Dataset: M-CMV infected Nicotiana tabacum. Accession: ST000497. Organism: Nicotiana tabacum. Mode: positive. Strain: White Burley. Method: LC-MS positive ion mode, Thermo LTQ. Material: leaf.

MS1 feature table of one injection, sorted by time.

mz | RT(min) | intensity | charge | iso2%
200.0 | 6.42 | 3.4e4 | - | -
286.3 | 6.44 | 1.7e4 | - | -
233.1 | 6.44 | 1.3e4 | - | -
186.1 | 6.45 | 5.6e4 | - | -
115.1 | 6.45 | 2.8e4 | - | -
212.1 | 6.45 | 2.0e4 | - | -
213.0 | 6.46 | 2.7e4 | - | -
303.4 | 6.47 | 2.2e4 | - | -
231.9 | 6.47 | 1.8e4 | - | -
230.1 | 6.50 | 1.3e4 | - | -
92.0 | 6.51 | 2.3e4 | - | -
82.9 | 6.53 | 3.5e4 | - | -
202.0 | 6.54 | 3.4e4 | - | -
309.0 | 6.55 | 1.3e4 | - | -
295.1 | 6.64 | 2.4e4 | - | -
209.2 | 6.69 | 2.1e4 | - | -
295.8 | 6.70 | 3.1e4 | - | -
209.9 | 6.70 | 6.1e4 | 1 | -
296.1 | 7.18 | 1.8e4 | - | -
295.1 | 7.37 | 2.2e4 | - | -
